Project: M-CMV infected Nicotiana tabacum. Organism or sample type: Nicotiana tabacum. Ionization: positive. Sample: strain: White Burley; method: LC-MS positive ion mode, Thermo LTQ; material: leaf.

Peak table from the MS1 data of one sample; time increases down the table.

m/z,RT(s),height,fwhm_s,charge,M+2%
524.4,238,1.4e4,5,-,-
338.3,238,1.3e4,7,-,-
94.2,238,4.7e4,40,-,-
219.1,238,2.2e4,2,-,-
406.0,238,1.8e4,4,-,-
489.5,238,1.6e4,3,-,-
367.4,238,1.5e4,4,-,-
404.1,238,1.3e4,3,-,-
840.2,238,1.3e4,4,-,-
218.1,239,6.0e4,3,-,-
446.3,239,2.5e4,2,1,-
407.2,239,1.4e4,7,-,-
326.4,239,4.3e4,2,1,-
753.3,239,1.9e4,3,-,-
520.2,239,1.2e4,3,-,-
300.3,240,6.7e4,2,-,-
604.1,240,5.4e4,2,-,-
603.1,240,5.2e4,2,-,-
602.2,240,4.0e4,2,-,-
317.3,240,2.8e4,3,-,-
401.2,240,1.9e4,3,-,-
402.2,240,1.6e4,2,-,-
505.5,240,1.6e4,1,-,-
606.2,240,1.5e4,3,-,-
522.4,240,1.5e4,2,-,-
519.3,240,1.5e4,3,-,-
262.2,240,1.5e4,5,-,-
387.4,240,1.5e4,3,-,-
527.9,240,1.4e4,3,-,-
403.2,240,1.3e4,3,-,-
405.3,240,1.3e4,3,-,-
385.3,240,1.3e4,7,-,-
601.2,240,1.2e4,3,-,-
596.1,240,1.2e4,6,-,-
217.1,240,5.9e4,4,-,-
323.3,240,2.7e4,2,-,-
457.2,240,2.3e4,3,-,-
528.2,240,2.2e4,3,1,-
415.3,240,1.6e4,3,-,-
619.5,240,1.5e4,3,-,-
620.4,240,1.5e4,2,-,-
410.3,240,1.3e4,4,-,-
156.1,240,1.3e4,5,-,-
527.4,241,1.7e4,4,-,-
277.3,241,1.7e4,3,-,-
408.2,241,1.2e4,5,-,-
398.3,241,1.2e4,4,-,-
290.1,241,2.5e4,3,-,-
289.1,241,1.6e4,5,-,-
366.2,241,1.3e4,6,-,-
287.1,241,4.9e4,3,-,-
468.6,241,1.4e4,4,-,-
511.5,241,1.2e4,3,-,-
92.3,242,4.6e4,7,-,-
247.2,242,4.4e4,2,1,-
308.2,242,4.1e4,2,-,-
346.1,242,3.1e4,3,-,-
468.3,242,2.8e4,4,-,-
226.2,242,2.4e4,5,-,-
245.4,242,2.1e4,10,-,-
469.5,242,1.8e4,2,-,-
313.2,242,1.4e4,3,-,-
329.3,242,1.3e4,3,-,-
371.2,242,1.2e4,4,-,-
246.1,242,4.5e4,4,-,-
230.2,242,2.4e4,4,-,-
822.8,242,1.6e4,3,-,-
475.5,243,6.2e4,3,-,-
101.0,243,2.8e4,33,-,-
460.2,243,2.0e4,2,1,-
394.4,243,2.0e4,6,-,-
229.2,243,1.6e4,7,-,-
481.5,243,5.6e4,2,-,-
476.4,243,4.0e4,2,-,-
296.0,243,2.9e4,10,-,-
413.3,243,2.5e4,6,-,-
524.4,243,2.4e4,2,-,-
251.2,243,1.3e4,3,-,-
467.3,243,1.3e4,4,-,-
533.5,243,1.2e4,2,-,-
823.3,244,6.1e4,2,1,18
475.8,244,3.2e4,4,-,-
523.3,244,2.5e4,3,-,-
845.5,244,2.0e4,3,1,-
368.3,244,1.7e4,4,-,-
436.2,244,1.3e4,3,-,-
534.2,244,2.6e4,3,-,-
292.3,244,1.6e4,9,-,-
264.2,244,1.6e4,3,-,-
441.4,244,1.4e4,5,-,-
295.4,245,3.9e4,6,-,-
308.1,245,2.7e4,2,-,-
288.2,245,2.0e4,7,-,-
193.1,245,1.6e4,12,-,-
243.2,245,1.6e4,5,-,-
318.2,245,1.5e4,2,-,-
392.1,245,3.2e4,3,-,-
192.1,245,2.5e4,8,-,-
155.1,245,1.7e4,22,-,-
397.3,245,1.6e4,2,-,-
388.1,245,1.4e4,3,-,-
313.2,245,1.2e4,2,-,-
265.2,246,1.3e4,3,-,-
404.4,246,2.0e4,4,-,-
486.1,246,1.7e4,3,-,-
838.0,247,6.4e4,3,1,16
821.2,247,6.1e4,2,1,-
231.3,247,1.6e4,4,-,-
536.3,247,1.4e4,5,-,-
244.1,247,4.9e4,3,-,-
268.1,247,4.4e4,2,-,-
222.1,247,3.8e4,2,-,-
843.5,247,3.1e4,3,-,-
269.2,247,1.7e4,3,-,-
249.2,247,1.6e4,2,-,-
273.2,247,1.5e4,2,-,-
527.6,248,1.7e4,5,-,-
484.2,248,1.6e4,4,-,-
119.0,248,2.7e4,34,-,-
482.5,248,2.6e4,7,-,-
298.1,248,1.6e4,3,-,-
499.5,249,1.4e4,12,-,-
295.9,249,3.2e4,4,-,-
296.2,250,2.4e4,7,-,-
493.5,250,1.5e4,4,-,-
492.5,250,1.4e4,3,-,-
92.3,250,4.1e4,4,-,-
500.2,250,2.0e4,5,-,-
209.2,250,5.8e4,2,-,-
299.2,250,5.8e4,2,-,-
520.2,250,3.5e4,2,-,-
389.3,250,3.4e4,2,-,-
216.2,250,3.4e4,2,-,-
548.2,250,2.8e4,2,-,-
525.5,250,2.4e4,3,1,-
293.4,250,2.3e4,3,-,-
309.2,250,2.1e4,8,-,-
560.4,250,1.8e4,2,-,-
752.2,250,1.7e4,3,-,-
519.4,250,1.7e4,5,-,-
549.1,250,1.6e4,2,-,-
438.9,250,1.2e4,5,-,-
552.7,251,3.6e4,3,-,-
242.2,251,1.6e4,2,-,-
757.5,251,1.5e4,3,-,-
353.3,251,5.0e4,3,1,-
594.1,251,4.7e4,3,1,-
241.2,251,3.6e4,3,-,-
590.5,251,3.2e4,3,-,-
606.2,251,2.0e4,3,1,-
618.1,251,1.5e4,1,-,-
483.1,252,6.0e4,4,1,22
642.9,252,3.7e4,2,-,-
362.2,252,2.9e4,3,-,-
331.3,252,2.4e4,5,-,-
505.3,252,2.2e4,3,1,-
360.7,252,2.2e4,2,-,-
599.1,252,2.1e4,3,-,-
611.5,252,1.5e4,3,-,-
630.2,252,1.5e4,2,-,-
361.8,252,2.8e4,2,-,-
363.2,252,2.3e4,5,-,-
368.4,252,1.8e4,6,-,-
494.6,252,1.6e4,6,-,-
231.2,253,2.1e4,3,-,-
346.5,253,1.7e4,2,-,-
226.1,253,6.1e4,2,-,-
407.3,253,4.5e4,2,1,-
402.2,253,3.9e4,2,1,-
341.5,253,2.3e4,3,-,-
240.2,253,2.1e4,4,-,-
420.5,253,1.2e4,5,-,-
218.1,253,4.1e4,2,-,-
254.0,253,3.9e4,2,-,-
255.2,253,3.0e4,3,-,-
356.5,253,2.3e4,3,-,-
405.1,253,2.2e4,3,-,-
357.2,253,2.1e4,3,-,-
536.2,253,2.0e4,3,-,-
282.2,253,1.7e4,2,-,-
401.5,253,1.2e4,9,-,-
361.3,253,1.2e4,4,-,-
250.2,254,3.4e4,2,1,-
522.3,254,2.7e4,3,-,-
523.3,254,2.1e4,3,-,-
406.7,254,2.0e4,2,-,-
489.6,254,1.4e4,7,-,-
390.2,254,3.5e4,2,-,-
273.9,255,2.4e4,2,1,-
276.0,255,2.0e4,2,-,-
257.1,255,1.6e4,3,-,-
389.2,255,1.5e4,2,-,-
259.1,255,1.5e4,2,-,-
432.6,255,1.4e4,2,-,-
309.1,255,3.5e4,2,-,-
314.2,255,1.6e4,3,-,-
328.2,255,1.3e4,3,-,-
396.4,255,1.2e4,3,-,-
238.2,256,4.8e4,2,-,-
260.1,256,2.1e4,3,-,-
